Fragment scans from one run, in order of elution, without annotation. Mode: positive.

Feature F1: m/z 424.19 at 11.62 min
  360.9573, 5%
  361.8835, 6%
  364.2369, 3%
  378.1717, 9%
  379.1525, 7%
  380.2055, 11%
  381.2760, 4%
  388.1149, 12%
  389.1174, 9%
  405.2717, 13%
  406.2033, 100%
  407.2343, 15%
  415.1916, 40%
  415.7315, 8%

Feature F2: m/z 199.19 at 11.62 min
  83.0223, 9%
  83.9741, 7%
  96.9596, 11%
  99.0001, 7%
  121.9487, 8%
  138.9931, 15%
  152.8027, 18%
  153.9941, 14%
  157.8257, 30%
  163.0100, 27%
  170.9542, 17%
  180.9890, 100%
  181.8979, 8%
  184.1620, 11%

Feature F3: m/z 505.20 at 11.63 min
  442.3252, 4%
  443.1175, 8%
  451.2513, 4%
  459.1613, 11%
  461.2534, 10%
  468.5140, 4%
  469.1508, 11%
  473.0688, 4%
  475.2462, 6%
  486.1688, 18%
  487.1683, 100%
  488.2293, 25%
  490.9471, 4%
  495.9969, 10%

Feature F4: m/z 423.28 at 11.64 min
  295.3245, 4%
  361.0771, 4%
  362.1169, 4%
  377.2566, 11%
  378.0948, 8%
  379.2242, 13%
  380.2795, 6%
  387.0960, 24%
  388.3705, 6%
  391.1815, 4%
  393.0842, 3%
  404.1959, 4%
  405.0595, 100%
  406.1006, 48%

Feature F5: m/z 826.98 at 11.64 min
  692.1263, 7%
  706.2238, 7%
  746.3125, 7%
  762.1591, 7%
  765.2850, 21%
  780.3954, 8%
  780.9802, 10%
  782.2689, 24%
  790.0471, 6%
  790.7811, 20%
  794.4451, 9%
  795.2656, 9%
  808.1899, 100%
  809.0916, 88%

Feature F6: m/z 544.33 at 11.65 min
  384.2622, 6%
  396.4397, 7%
  483.0036, 6%
  484.0745, 6%
  498.2072, 7%
  500.1707, 15%
  501.2165, 7%
  508.1953, 9%
  509.1593, 11%
  513.2687, 9%
  525.2657, 10%
  526.1498, 100%
  527.0606, 34%
  534.5696, 7%

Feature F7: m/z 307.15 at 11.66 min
  134.0530, 8%
  180.1570, 100%
  181.0987, 12%
  243.0367, 5%
  245.0859, 7%
  247.1159, 5%
  261.0433, 11%
  262.1758, 8%
  263.0988, 7%
  271.2314, 8%
  279.0634, 6%
  288.1313, 15%
  289.0419, 77%
  290.0473, 8%

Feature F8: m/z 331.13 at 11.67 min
  161.9481, 3%
  163.9865, 3%
  170.0638, 3%
  257.1248, 7%
  267.1435, 3%
  271.0415, 8%
  275.0695, 14%
  285.0947, 19%
  295.1948, 5%
  303.1043, 20%
  312.1938, 3%
  313.1113, 100%
  314.0192, 3%

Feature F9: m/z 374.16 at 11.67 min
  214.9827, 5%
  233.0424, 23%
  300.0669, 4%
  318.3032, 4%
  321.0836, 4%
  328.1394, 7%
  329.1657, 5%
  330.1353, 3%
  338.1183, 21%
  339.0156, 23%
  355.2387, 13%
  356.1637, 100%
  357.1073, 10%
  365.7302, 3%

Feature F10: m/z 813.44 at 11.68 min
  480.1425, 5%
  537.4443, 6%
  714.7062, 5%
  733.3784, 6%
  739.4010, 5%
  747.4335, 9%
  751.3257, 9%
  769.4141, 16%
  777.4671, 12%
  778.2497, 5%
  794.5253, 9%
  795.2350, 100%
  796.2849, 9%
  797.1428, 5%

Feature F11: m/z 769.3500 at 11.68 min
  542.7589, 5%
  707.1941, 4%
  715.2552, 5%
  725.3180, 20%
  732.9826, 20%
  733.7520, 8%
  738.1023, 5%
  739.3226, 6%
  741.2746, 5%
  747.2765, 5%
  751.1860, 100%
  752.2468, 8%
  760.2231, 9%
  760.8633, 6%

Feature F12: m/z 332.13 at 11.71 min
  258.0698, 5%
  272.0703, 10%
  275.1363, 5%
  276.0315, 12%
  285.0158, 11%
  286.1059, 19%
  287.0663, 5%
  288.0200, 10%
  296.1658, 6%
  303.1045, 10%
  304.1294, 23%
  313.1419, 35%
  314.1483, 100%
  315.0354, 9%

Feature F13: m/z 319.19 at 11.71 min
  215.0614, 4%
  239.0646, 5%
  240.9641, 5%
  255.1550, 8%
  257.1811, 4%
  259.1320, 7%
  273.0261, 12%
  275.1181, 10%
  277.0927, 10%
  283.2191, 14%
  287.0596, 5%
  291.1029, 5%
  301.1032, 100%
  301.9786, 22%

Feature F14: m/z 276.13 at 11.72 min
  187.0401, 4%
  188.1164, 4%
  201.9504, 6%
  205.9573, 5%
  216.1420, 4%
  217.1351, 6%
  220.1031, 4%
  230.2232, 13%
  232.0843, 14%
  234.0185, 8%
  246.2217, 4%
  248.0445, 7%
  258.0583, 100%
  259.1297, 19%

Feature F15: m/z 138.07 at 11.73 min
  70.0279, 2%
  90.0373, 2%
  95.0595, 2%
  95.9182, 100%
  96.8823, 22%
  109.8995, 76%
  111.0485, 36%
  119.9583, 76%
  121.1128, 9%

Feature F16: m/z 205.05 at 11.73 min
  130.9617, 6%
  134.9798, 10%
  144.9801, 15%
  147.0931, 6%
  157.0916, 12%
  159.1293, 10%
  161.0065, 69%
  162.1500, 5%
  163.0186, 13%
  163.9949, 5%
  169.1132, 6%
  177.0378, 25%
  187.0596, 100%
  188.0360, 9%

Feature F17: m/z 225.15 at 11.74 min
  108.9150, 24%
  123.0825, 12%
  146.9211, 6%
  148.9823, 7%
  161.0229, 6%
  165.0368, 25%
  167.0108, 64%
  179.1308, 16%
  181.0469, 6%
  183.0186, 16%
  189.0338, 13%
  197.0333, 16%
  207.0397, 100%
  208.0321, 6%

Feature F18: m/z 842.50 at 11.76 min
  679.3968, 7%
  718.6422, 15%
  732.5312, 7%
  774.7785, 8%
  780.2930, 10%
  797.6017, 12%
  798.2133, 19%
  799.6938, 10%
  806.3225, 24%
  807.2075, 18%
  812.0609, 10%
  824.0454, 100%
  824.6000, 22%
  825.1321, 19%

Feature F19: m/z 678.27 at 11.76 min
  549.8890, 8%
  616.3064, 14%
  621.9400, 9%
  633.3615, 15%
  634.5068, 12%
  641.2242, 9%
  642.3268, 33%
  642.9700, 11%
  643.4720, 16%
  646.3089, 21%
  659.3214, 79%
  660.1622, 100%
  661.1597, 17%
  668.8112, 27%

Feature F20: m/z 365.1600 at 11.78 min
  140.1047, 19%
  207.1631, 5%
  293.1107, 4%
  303.2033, 4%
  305.0645, 6%
  319.1300, 11%
  320.2048, 5%
  321.2527, 6%
  329.0595, 17%
  335.2178, 4%
  336.9798, 4%
  346.2424, 25%
  347.1617, 100%
  348.0225, 14%

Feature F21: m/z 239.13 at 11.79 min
  133.1308, 2%
  137.0611, 4%
  177.1339, 3%
  179.0189, 5%
  181.1860, 3%
  183.0581, 7%
  192.9810, 19%
  194.0258, 3%
  195.0063, 10%
  196.8832, 6%
  203.0194, 6%
  211.0211, 10%
  221.0239, 100%
  221.9650, 11%

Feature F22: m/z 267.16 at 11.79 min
  189.0246, 5%
  191.1552, 4%
  207.0187, 6%
  209.0555, 9%
  218.9977, 3%
  220.9489, 16%
  222.0057, 4%
  223.0434, 12%
  224.9924, 6%
  231.0706, 17%
  235.1539, 4%
  239.0843, 6%
  249.0939, 100%
  249.9642, 23%

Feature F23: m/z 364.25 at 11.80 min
  140.0035, 32%
  178.9926, 11%
  206.9070, 7%
  300.0977, 4%
  318.1090, 12%
  319.1578, 12%
  320.2150, 15%
  321.0860, 4%
  328.0704, 11%
  328.8521, 7%
  345.2136, 7%
  346.1792, 100%
  347.1305, 30%
  364.2543, 7%

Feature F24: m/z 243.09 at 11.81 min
  172.0575, 100%
  197.0523, 4%
  198.0187, 63%
  198.9839, 3%
  200.0043, 70%
  201.1277, 3%
  211.1419, 4%
  215.1584, 6%
  216.0372, 12%
  222.1092, 3%
  224.2459, 4%
  225.1081, 25%
  225.9997, 33%

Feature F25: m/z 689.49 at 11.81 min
  609.0330, 9%
  615.9661, 7%
  621.5823, 6%
  635.0638, 6%
  643.3434, 7%
  645.2558, 15%
  646.3516, 15%
  653.2490, 19%
  657.1274, 8%
  659.7165, 6%
  670.3816, 7%
  671.1304, 100%
  672.1944, 33%
  680.4451, 7%

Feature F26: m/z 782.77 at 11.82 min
  654.1740, 11%
  655.1602, 11%
  701.3707, 9%
  721.1321, 13%
  722.0906, 10%
  728.1980, 10%
  738.2903, 26%
  739.2247, 13%
  746.0908, 20%
  746.9035, 9%
  752.3434, 12%
  764.1724, 100%
  765.2468, 58%
  773.5296, 13%

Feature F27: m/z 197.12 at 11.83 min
  127.8797, 4%
  133.0526, 7%
  134.9565, 15%
  137.0381, 8%
  140.9092, 8%
  150.9027, 16%
  152.1483, 6%
  154.8952, 16%
  161.0994, 5%
  165.0442, 4%
  169.0597, 7%
  178.1111, 5%
  179.0278, 100%
  179.9720, 7%

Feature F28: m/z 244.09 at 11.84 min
  144.1583, 3%
  168.2027, 6%
  172.0772, 32%
  173.0175, 100%
  198.0527, 25%
  199.0350, 75%
  200.0524, 25%
  201.1048, 95%
  202.2100, 6%
  214.1458, 3%
  216.0322, 22%
  217.0131, 15%
  225.9567, 56%
  226.9961, 71%

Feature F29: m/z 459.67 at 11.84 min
  397.1775, 9%
  399.1819, 7%
  400.1580, 7%
  413.1524, 12%
  414.0692, 16%
  415.0661, 13%
  416.1844, 15%
  423.1176, 13%
  424.2846, 8%
  427.4711, 6%
  441.1291, 100%
  442.1875, 84%
  443.1527, 6%
  450.7273, 9%

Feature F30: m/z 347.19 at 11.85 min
  255.0574, 3%
  261.2717, 3%
  265.1752, 3%
  269.0265, 5%
  272.9217, 3%
  283.1220, 6%
  285.0730, 5%
  287.0216, 5%
  301.0591, 13%
  303.1017, 8%
  311.1717, 12%
  315.1258, 6%
  329.0993, 100%
  329.9450, 13%

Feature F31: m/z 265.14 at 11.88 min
  180.9175, 4%
  201.1657, 5%
  203.1595, 4%
  205.2399, 14%
  207.1476, 8%
  209.1390, 3%
  219.1208, 19%
  221.0751, 7%
  223.0592, 7%
  229.0212, 14%
  233.1478, 5%
  237.0918, 10%
  247.0529, 100%
  248.1472, 6%

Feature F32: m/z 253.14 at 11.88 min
  189.2050, 4%
  193.1297, 4%
  197.1404, 7%
  207.0736, 11%
  208.0216, 3%
  209.1366, 4%
  211.0583, 4%
  217.1328, 10%
  221.0554, 3%
  223.0710, 8%
  225.0616, 7%
  234.2490, 5%
  235.0955, 100%
  236.0648, 5%

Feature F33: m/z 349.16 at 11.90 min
  271.1170, 4%
  285.1001, 4%
  287.0876, 5%
  289.0720, 7%
  291.0519, 3%
  303.1659, 18%
  304.1562, 8%
  305.1212, 12%
  313.1477, 15%
  316.9383, 4%
  321.0054, 6%
  330.2133, 10%
  331.0843, 100%
  332.1193, 19%

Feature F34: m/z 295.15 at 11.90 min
  174.1081, 4%
  221.0490, 3%
  231.0973, 3%
  235.0517, 7%
  236.9810, 4%
  249.1408, 14%
  250.0748, 6%
  251.0442, 6%
  259.0406, 16%
  266.8602, 6%
  268.0264, 5%
  276.2030, 7%
  277.0746, 100%
  277.9831, 13%

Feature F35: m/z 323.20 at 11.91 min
  148.0240, 32%
  192.0589, 11%
  241.0812, 5%
  263.0653, 3%
  266.9240, 4%
  277.0375, 15%
  278.2374, 11%
  279.1938, 5%
  287.0387, 13%
  291.0479, 3%
  293.8796, 3%
  295.1371, 5%
  305.0548, 100%
  306.1704, 7%

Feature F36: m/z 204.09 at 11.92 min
  125.8707, 46%
  137.9710, 6%
  144.0051, 5%
  157.8615, 6%
  159.9583, 7%
  160.9624, 6%
  161.9267, 14%
  163.0851, 3%
  167.9494, 35%
  169.0465, 3%
  176.0735, 26%
  183.1817, 3%
  186.0417, 100%
  187.0097, 7%

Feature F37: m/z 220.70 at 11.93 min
  161.0553, 10%
  162.9946, 8%
  165.0602, 10%
  174.0600, 9%
  174.9737, 10%
  176.0327, 10%
  177.0515, 16%
  178.0463, 26%
  178.9865, 22%
  192.0101, 14%
  193.1529, 15%
  201.9902, 91%
  203.0175, 100%
  204.0085, 8%

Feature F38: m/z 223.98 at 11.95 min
  162.9733, 13%
  164.9401, 30%
  166.0830, 12%
  177.0276, 12%
  178.0374, 15%
  178.9693, 12%
  180.9671, 32%
  182.0064, 14%
  182.9159, 21%
  195.0620, 13%
  196.0448, 14%
  205.1259, 100%
  206.0373, 75%
  207.0863, 24%

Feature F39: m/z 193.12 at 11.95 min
  82.9070, 28%
  108.9491, 87%
  111.0366, 4%
  122.9657, 4%
  133.0773, 13%
  134.9971, 12%
  136.8221, 50%
  147.1451, 25%
  151.0007, 53%
  151.9711, 8%
  157.0333, 4%
  165.1124, 17%
  175.0050, 100%
  175.8562, 5%

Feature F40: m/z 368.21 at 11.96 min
  295.2053, 5%
  304.1239, 6%
  308.0749, 7%
  322.0885, 14%
  323.0677, 21%
  324.0978, 7%
  325.0570, 9%
  332.1266, 17%
  333.0201, 17%
  336.1490, 10%
  340.1527, 6%
  349.1957, 12%
  350.1067, 100%
  351.0795, 75%

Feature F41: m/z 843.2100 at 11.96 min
  682.9863, 9%
  696.3223, 11%
  745.1735, 8%
  771.1896, 10%
  778.7819, 12%
  781.1028, 12%
  798.8751, 18%
  799.4820, 22%
  806.3691, 12%
  807.0902, 25%
  807.8348, 23%
  811.9587, 18%
  824.3510, 58%
  825.1839, 100%

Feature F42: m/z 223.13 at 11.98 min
  122.9085, 4%
  137.0826, 8%
  144.9486, 5%
  160.9638, 5%
  163.0063, 11%
  164.9747, 10%
  167.0726, 4%
  177.0160, 25%
  179.0227, 5%
  181.0128, 15%
  195.0302, 12%
  204.0785, 4%
  205.0653, 100%
  205.9552, 5%

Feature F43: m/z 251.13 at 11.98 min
  148.9900, 4%
  162.9713, 5%
  187.1458, 5%
  191.0980, 9%
  205.0443, 13%
  206.0572, 7%
  206.9936, 6%
  209.0303, 8%
  214.9901, 5%
  221.2018, 10%
  223.1157, 7%
  232.1751, 7%
  233.0500, 100%
  234.0530, 9%

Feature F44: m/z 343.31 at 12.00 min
  154.1124, 28%
  197.1406, 23%
  225.1515, 12%
  255.2385, 16%
  256.2608, 16%
  281.1872, 80%
  283.1746, 6%
  297.1892, 14%
  298.3123, 9%
  299.2416, 10%
  307.1576, 10%
  315.1793, 6%
  325.0865, 100%
  326.0852, 30%

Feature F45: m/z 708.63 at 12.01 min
  579.2579, 7%
  629.1159, 6%
  646.0289, 9%
  654.1343, 8%
  655.1301, 8%
  664.2386, 15%
  665.2440, 8%
  672.1051, 22%
  672.8933, 7%
  673.4581, 6%
  676.9901, 8%
  690.0618, 100%
  691.0156, 58%
  699.4548, 14%

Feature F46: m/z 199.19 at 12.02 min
  97.0855, 7%
  97.9216, 8%
  120.9845, 7%
  149.1744, 27%
  152.9558, 10%
  157.0271, 9%
  157.9858, 19%
  163.1757, 14%
  167.0184, 20%
  167.9721, 9%
  168.8532, 8%
  170.9523, 12%
  180.9499, 100%
  182.0094, 12%

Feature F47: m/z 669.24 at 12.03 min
  607.1605, 8%
  608.1442, 9%
  615.9861, 7%
  617.4940, 9%
  624.4289, 11%
  625.3282, 16%
  632.4547, 13%
  633.3604, 10%
  634.3364, 8%
  650.2471, 24%
  651.1221, 100%
  652.1443, 19%
  659.5241, 17%
  660.5164, 23%

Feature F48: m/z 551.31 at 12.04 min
  363.2772, 6%
  470.3231, 7%
  505.1052, 9%
  505.8937, 7%
  506.9278, 21%
  515.0218, 22%
  519.0589, 7%
  522.2179, 6%
  532.2700, 11%
  533.1579, 100%
  534.2117, 59%
  535.0695, 6%
  541.9420, 9%
  542.6870, 38%

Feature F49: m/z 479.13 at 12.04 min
  222.0171, 5%
  333.1041, 6%
  351.2391, 20%
  418.1489, 18%
  432.0720, 5%
  433.1779, 17%
  434.2792, 17%
  435.2356, 7%
  442.2836, 11%
  443.1212, 29%
  460.1960, 52%
  461.1607, 100%
  461.9828, 14%
  469.4589, 7%

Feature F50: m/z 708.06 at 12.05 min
  645.9079, 21%
  648.9296, 13%
  654.2975, 19%
  662.0666, 13%
  663.2881, 16%
  664.2448, 17%
  671.2919, 22%
  672.2871, 29%
  673.1695, 15%
  675.9223, 13%
  689.1432, 66%
  689.7284, 26%
  690.2489, 100%
  698.5218, 22%

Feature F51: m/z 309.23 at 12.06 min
  117.0289, 14%
  174.8564, 15%
  232.9680, 6%
  245.0286, 8%
  249.1282, 5%
  263.0345, 22%
  264.1665, 5%
  265.0717, 6%
  267.1428, 6%
  273.0718, 13%
  276.9141, 7%
  281.1686, 6%
  291.0788, 100%
  292.0184, 20%

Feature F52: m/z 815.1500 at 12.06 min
  686.1921, 10%
  726.3273, 12%
  743.3091, 11%
  753.3329, 15%
  765.6601, 10%
  769.2514, 11%
  770.6835, 15%
  778.2769, 20%
  779.0339, 21%
  796.3624, 64%
  797.0941, 100%
  805.6112, 13%
  806.1612, 13%
  815.1600, 98%

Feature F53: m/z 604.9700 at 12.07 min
  542.1677, 13%
  543.1406, 7%
  545.2098, 6%
  559.1742, 9%
  560.2865, 15%
  561.3110, 11%
  568.0837, 12%
  569.1149, 34%
  573.0259, 5%
  575.3694, 7%
  585.6258, 7%
  586.1283, 77%
  587.1988, 100%
  596.0580, 7%

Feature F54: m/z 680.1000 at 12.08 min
  486.2263, 6%
  548.5774, 10%
  599.1212, 6%
  616.2598, 5%
  618.1631, 10%
  635.2777, 18%
  636.3047, 11%
  643.1614, 13%
  644.1131, 20%
  649.1069, 7%
  661.3361, 100%
  662.2035, 52%
  663.1926, 7%
  670.2834, 7%

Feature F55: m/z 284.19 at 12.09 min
  222.0758, 2%
  224.1067, 100%
  238.0926, 8%
  239.0724, 7%
  240.0893, 4%
  266.1266, 29%
  266.9548, 12%

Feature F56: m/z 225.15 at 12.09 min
  109.0025, 3%
  149.0276, 3%
  161.0452, 3%
  164.9824, 8%
  179.0757, 6%
  180.0505, 3%
  182.1750, 3%
  182.9311, 6%
  189.1343, 5%
  197.1569, 10%
  204.8019, 3%
  206.2288, 3%
  207.0602, 100%
  208.1746, 6%

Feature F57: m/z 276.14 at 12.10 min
  176.0539, 3%
  205.0085, 3%
  211.9608, 5%
  216.0026, 10%
  218.1335, 3%
  230.0314, 13%
  230.9699, 3%
  232.0506, 9%
  234.0081, 4%
  244.2550, 2%
  248.1828, 8%
  255.2672, 2%
  258.0856, 100%
  259.0453, 13%

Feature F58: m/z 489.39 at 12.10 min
  427.3005, 6%
  429.1069, 7%
  434.9664, 6%
  443.0739, 9%
  445.1822, 15%
  453.0854, 12%
  454.1956, 16%
  457.4055, 8%
  459.0902, 6%
  471.0398, 100%
  472.0517, 33%
  479.7008, 7%
  480.4690, 9%
  481.1340, 5%

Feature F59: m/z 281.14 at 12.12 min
  189.1848, 5%
  203.0438, 3%
  207.1602, 3%
  219.1650, 4%
  220.9735, 5%
  233.1949, 4%
  235.1990, 17%
  236.9856, 3%
  239.0721, 3%
  245.1181, 12%
  253.1318, 9%
  262.1218, 5%
  263.0608, 100%
  264.0896, 17%

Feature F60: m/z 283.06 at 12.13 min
  195.0533, 3%
  210.1587, 2%
  211.0896, 2%
  220.9835, 26%
  223.1760, 4%
  237.0108, 100%
  237.9751, 10%
  239.1248, 11%
  247.1872, 7%
  250.9389, 3%
  255.0264, 12%
  264.1273, 15%
  265.0304, 88%
  266.0014, 5%

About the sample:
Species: Spheciospongia vesparium
Mass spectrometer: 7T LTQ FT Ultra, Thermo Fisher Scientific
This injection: method: reverse phase LC, positive ESI, FT-ICR; setting: near-shore hard bottom reef; material: seawater dissolved organic matter extract; treatment: inhalant reef water
Title: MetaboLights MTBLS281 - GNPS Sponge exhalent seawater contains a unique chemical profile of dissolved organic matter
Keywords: Coral reef sea water
